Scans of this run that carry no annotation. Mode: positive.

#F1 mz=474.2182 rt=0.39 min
[86.0970:36] [87.1025:3] [132.1017:100] [133.1048:10] [136.0591:2]

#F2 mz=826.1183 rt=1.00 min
[188.0706:28] [189.0710:2] [205.0979:16] [206.1003:2] [622.0295:100] [623.0325:16] [624.0278:2]

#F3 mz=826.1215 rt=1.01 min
[188.0709:28] [189.0731:5] [205.0977:16] [206.1026:2] [622.0292:100] [623.0305:17] [624.0328:2]

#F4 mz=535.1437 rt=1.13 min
[115.0377:23] [162.0560:86] [190.0489:32] [222.0774:64] [237.0237:16] [244.0591:100] [250.0557:96] [296.0374:16] [317.0822:40] [422.0763:28]

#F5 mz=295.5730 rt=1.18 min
[136.0621:100] [137.0622:4] [162.0558:7] [254.0331:5] [278.0368:4] [282.0261:6]

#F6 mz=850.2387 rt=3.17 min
[151.0384:3] [222.0757:4] [590.1231:2] [688.1871:16] [689.1899:5] [704.1552:4] [705.1436:3] [847.2291:5] [847.7308:4] [850.2361:100]

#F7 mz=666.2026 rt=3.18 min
[97.0302:9] [151.0379:6] [162.0543:18] [190.0504:22] [222.0759:29] [223.0758:3] [247.0589:8] [540.0037:4] [622.0303:100] [623.0300:15]

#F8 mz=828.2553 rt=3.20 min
[97.0287:13] [151.0380:18] [162.0550:40] [163.0564:4] [190.0498:38] [222.0757:100] [223.0795:15] [247.0598:17] [265.0717:5] [283.0822:8]

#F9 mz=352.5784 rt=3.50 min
[151.0398:100] [152.0397:6] [224.0233:4] [254.0312:4] [264.0177:7] [278.0329:19] [279.0373:5] [282.0276:8] [296.0432:62] [314.0533:16]

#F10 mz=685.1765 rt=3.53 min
[97.0287:37] [151.0384:100] [162.0564:63] [190.0502:45] [222.0767:84] [244.0594:25] [247.0591:25] [353.0809:18] [387.0602:18] [467.1140:31]

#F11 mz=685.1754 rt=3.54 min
[97.0292:68] [151.0392:96] [162.0562:68] [190.0523:52] [222.0763:100] [244.0600:38] [247.0599:27] [250.0563:19] [422.0745:20] [467.1174:34]

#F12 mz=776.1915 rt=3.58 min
[85.0293:8] [129.0550:16] [147.0657:10] [303.0499:20] [331.1001:13] [419.0309:7] [477.1577:100] [478.1650:13] [649.1089:35] [650.1137:13]

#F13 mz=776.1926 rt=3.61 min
[129.0475:9] [303.0506:65] [304.0503:12] [331.0929:18] [477.1578:100] [478.1624:12]

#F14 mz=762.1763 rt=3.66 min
[129.0516:10] [303.0498:18] [304.0575:7] [351.0633:7] [365.0747:6] [463.1429:100] [464.1474:11] [497.1197:9] [635.0883:9] [649.1091:8]

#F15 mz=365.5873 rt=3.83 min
[117.0326:28] [145.0290:86] [149.0591:25] [177.0547:100] [237.0260:16] [254.0350:20] [278.0338:51] [282.0281:22] [296.0450:100] [314.0526:35]

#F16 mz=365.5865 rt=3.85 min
[117.0334:28] [145.0285:76] [177.0554:100] [237.0273:12] [254.0342:14] [260.0225:15] [278.0342:29] [282.0295:16] [296.0449:82] [314.0536:27]

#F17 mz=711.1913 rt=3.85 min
[97.0284:17] [162.0556:24] [167.0328:17] [177.0548:100] [178.0596:14] [190.0504:16] [222.0752:48] [291.0883:20] [493.1295:23] [711.1935:14]

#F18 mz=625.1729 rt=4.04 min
[393.9702:2] [413.9746:2] [475.9931:3] [477.9903:5] [540.0057:12] [558.0175:4] [622.0289:100] [623.0315:21]

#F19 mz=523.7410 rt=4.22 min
[136.0754:100] [137.0791:16] [147.1134:5] [159.0918:19] [181.0973:44] [182.0995:4] [209.0909:27] [216.1146:5] [286.1231:5] [298.1281:8]

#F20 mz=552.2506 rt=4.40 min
[237.0280:20] [253.1955:81] [254.1996:16] [261.0271:17] [279.0387:100] [280.0408:10] [383.0840:21] [393.0688:17] [397.3134:17] [405.0689:18]

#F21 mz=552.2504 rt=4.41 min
[219.0168:11] [237.0281:27] [253.1945:82] [254.2005:18] [261.0299:23] [279.0392:100] [383.0863:21] [393.0712:17] [397.3083:11] [405.0737:17]

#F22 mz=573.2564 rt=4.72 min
[85.0293:12] [203.0235:15] [269.1907:19] [279.0371:12] [287.2006:18] [305.0557:11] [346.1725:12] [413.3048:11] [500.2320:11] [573.2568:100]

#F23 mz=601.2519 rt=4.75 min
[219.0195:12] [233.1530:19] [237.0300:12] [245.1540:15] [261.0283:26] [279.0410:100] [335.0299:37] [393.0693:24] [437.3406:15] [483.1015:21]

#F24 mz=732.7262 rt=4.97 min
[146.0603:100] [147.0634:14] [174.0551:58] [175.0569:7] [192.0653:29] [268.0825:18] [300.0854:8] [318.0984:9] [567.1639:7] [585.1801:7]

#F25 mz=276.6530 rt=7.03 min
[104.1082:50] [112.9911:38] [131.0029:30] [136.9323:22] [149.0126:24] [154.9384:26] [184.0727:100] [190.9621:24] [198.9668:26] [216.9783:38]

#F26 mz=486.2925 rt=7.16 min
[95.0861:2] [98.9845:6] [155.0107:11] [173.0219:5] [239.2380:3] [247.0570:2] [313.2741:100] [314.2781:18] [315.2799:3]

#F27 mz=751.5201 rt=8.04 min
[73.0282:3] [133.0851:3] [291.2340:3] [313.2703:4] [577.5188:13] [578.5258:6] [579.5350:3] [751.5195:100]

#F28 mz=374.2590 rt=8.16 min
[95.0870:11] [131.0017:18] [149.0134:29] [167.0231:11] [206.1240:10] [263.2368:12] [319.1946:16] [337.2056:100] [338.2105:19] [355.2194:13]

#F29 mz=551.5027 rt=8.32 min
[86.0975:3] [104.1076:22] [125.0015:5] [184.0744:100] [185.0770:5] [239.2353:3] [258.1107:5] [369.3412:5] [534.3947:7] [551.5050:16]

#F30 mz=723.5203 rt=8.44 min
[109.1013:3] [123.1182:3] [155.0048:2] [239.2371:11] [313.2724:10] [314.2785:4] [551.5060:100] [552.5087:36] [553.5108:6] [721.5098:46]

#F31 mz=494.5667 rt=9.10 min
[184.0726:2] [270.3160:1] [494.5681:100]

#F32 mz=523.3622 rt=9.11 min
[184.0753:65] [270.3167:23] [520.5759:19] [521.3444:19] [523.3619:100]

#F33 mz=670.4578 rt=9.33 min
[575.5023:9] [576.5009:4] [667.4106:9] [670.4561:100]

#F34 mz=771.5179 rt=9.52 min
[125.0019:3] [184.0392:3] [184.0740:100] [185.0771:4] [195.0034:95] [337.2734:3] [577.5220:15] [578.5292:9] [599.5000:8] [771.5111:24]

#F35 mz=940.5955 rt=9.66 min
[104.1071:45] [125.0002:5] [184.0734:100] [185.0782:7] [261.2219:6] [310.1065:3] [328.1158:69] [329.1191:7] [335.2629:9] [940.5927:61]

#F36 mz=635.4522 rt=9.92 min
[145.0296:14] [146.0311:4] [149.0586:2] [177.0549:100] [178.0587:17] [617.4405:2]

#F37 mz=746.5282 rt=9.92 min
[117.0895:5] [175.1358:5] [195.0026:45] [239.2386:9] [313.2716:8] [447.2958:7] [551.4971:8] [577.5214:100] [578.5229:32] [621.4167:5]

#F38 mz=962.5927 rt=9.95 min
[681.3464:6] [682.3511:2] [683.3599:5] [684.3618:1] [962.5919:100]

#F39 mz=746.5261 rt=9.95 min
[117.0918:9] [195.0027:40] [239.2367:6] [313.2762:7] [389.2473:7] [447.2932:10] [505.3388:6] [551.5087:6] [577.5212:100] [578.5222:36]

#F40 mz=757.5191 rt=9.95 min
[184.0734:100] [185.0759:5] [755.4548:2] [757.5209:20]

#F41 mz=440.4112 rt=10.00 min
[139.1119:16] [322.3108:4] [324.3265:100] [325.3295:21] [350.3438:12] [352.3235:31] [353.3298:9] [406.4069:32] [407.4102:14] [440.4157:6]

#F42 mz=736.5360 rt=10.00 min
[184.0730:3] [482.3102:1] [736.5355:100]

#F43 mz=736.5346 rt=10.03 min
[184.0738:3] [551.5078:1] [574.4758:1] [736.5347:100]

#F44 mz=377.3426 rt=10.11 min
[111.0436:26] [124.0496:5] [207.0680:5] [229.0774:5] [377.3423:100]

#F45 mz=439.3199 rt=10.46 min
[173.0213:100] [174.0244:10] [191.0352:3] [439.3172:19]

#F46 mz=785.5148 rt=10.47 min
[184.0734:100] [185.0762:5] [763.0182:2] [785.5143:58]

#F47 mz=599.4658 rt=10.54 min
[317.2063:3] [321.2413:1] [596.3920:2] [597.4445:5] [599.4653:100]

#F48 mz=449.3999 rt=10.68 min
[149.0264:3] [165.0893:2] [187.0374:50] [205.0492:2] [405.3719:34] [406.3790:11] [407.3789:2] [431.3876:5] [447.3820:9] [449.4001:100]

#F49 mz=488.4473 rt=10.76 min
[103.0530:6] [121.0648:100] [122.0697:8] [138.0906:24] [488.4467:31]

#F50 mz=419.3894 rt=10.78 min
[71.0864:3] [85.1026:4] [106.0648:9] [111.0449:11] [124.0509:4] [419.3895:100]

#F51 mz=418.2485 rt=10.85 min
[122.0715:3] [123.0800:3] [150.0680:21] [151.0754:100] [152.0811:13] [164.0837:3] [177.0908:4] [191.1067:18] [416.3658:28]

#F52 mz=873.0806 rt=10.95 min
[87.0437:2] [258.1613:2] [417.2442:3] [475.2870:3] [533.3325:2] [575.5049:5] [591.3764:3] [649.4180:2] [823.5459:2] [873.0773:100]

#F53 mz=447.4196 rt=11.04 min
[85.1022:8] [105.0694:15] [123.0427:6] [125.0594:34] [138.0675:35] [151.0771:9] [165.0945:13] [444.4182:19] [445.2358:9] [447.4196:100]

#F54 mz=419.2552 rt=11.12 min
[168.1405:100] [332.3384:96] [333.3342:38] [393.4340:30]

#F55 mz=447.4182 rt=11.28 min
[106.0654:100] [107.0678:9] [111.0434:5] [445.2432:4] [447.4200:45]

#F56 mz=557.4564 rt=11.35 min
[109.0995:5] [111.1185:5] [119.0855:5] [121.1013:6] [147.1153:5] [245.2221:10] [263.2372:9] [303.2318:8] [538.4653:8] [557.4557:100]

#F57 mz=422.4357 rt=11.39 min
[115.9671:7] [170.1525:20] [200.2020:43] [228.2294:18] [256.2629:20] [321.1422:9] [420.4191:9] [422.4356:100]

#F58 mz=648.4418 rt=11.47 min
[262.2537:3] [621.4329:4] [648.4420:100]

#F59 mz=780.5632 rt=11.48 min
[184.0366:2] [184.0740:100] [185.0757:5] [780.5707:54]

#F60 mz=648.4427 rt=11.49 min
[554.3693:2] [648.4426:100]

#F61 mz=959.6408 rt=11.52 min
[417.2433:3] [475.2988:3] [533.3339:3] [591.3743:3] [605.5514:3] [679.4645:4] [765.4996:3] [957.1414:3] [957.6669:3] [959.6403:100]

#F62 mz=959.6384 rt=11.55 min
[175.1349:4] [475.2894:5] [959.6434:100]

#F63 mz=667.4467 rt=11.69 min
[666.7747:20] [667.0989:18] [667.4120:73] [667.4495:85] [667.7875:100]

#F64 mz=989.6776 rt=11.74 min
[707.4657:3] [989.6777:100]

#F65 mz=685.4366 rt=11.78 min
[609.4122:1] [685.4366:100]

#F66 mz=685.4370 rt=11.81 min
[685.4369:100]

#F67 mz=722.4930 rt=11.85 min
[495.2664:24] [496.2708:8] [551.3303:32] [552.3325:11] [607.3928:33] [608.3954:13] [663.4546:22] [664.4591:10] [685.4368:100] [686.4403:24]

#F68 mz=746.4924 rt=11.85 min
[87.0570:12] [439.2040:9] [495.2674:62] [496.2709:15] [551.3308:97] [552.3334:36] [607.3926:100] [608.3987:38] [663.4558:76] [664.4586:41]

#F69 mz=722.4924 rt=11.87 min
[495.2674:26] [496.2726:9] [551.3298:32] [552.3334:15] [607.3911:42] [608.3966:14] [663.4534:25] [664.4591:11] [685.4376:100] [686.4388:24]

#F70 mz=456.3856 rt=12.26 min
[190.0856:15] [191.0909:5] [453.4898:10] [456.3849:100]

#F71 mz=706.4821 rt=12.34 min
[705.4667:17] [705.7884:5] [705.8358:7] [706.1475:71] [706.4831:100] [706.7532:4] [706.8167:81]

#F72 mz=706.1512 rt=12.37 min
[496.8259:6] [706.1510:100]

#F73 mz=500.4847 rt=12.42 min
[105.0667:5] [106.0656:100] [107.0682:8] [122.0982:13] [500.4838:22]

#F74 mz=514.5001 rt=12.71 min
[105.0697:52] [122.0967:48] [514.4985:100]

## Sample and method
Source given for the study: food metagenome
Instrument: maXis
Sample: material: golden quinoa pilaf
Study: GFOP - subsets - Qemistree
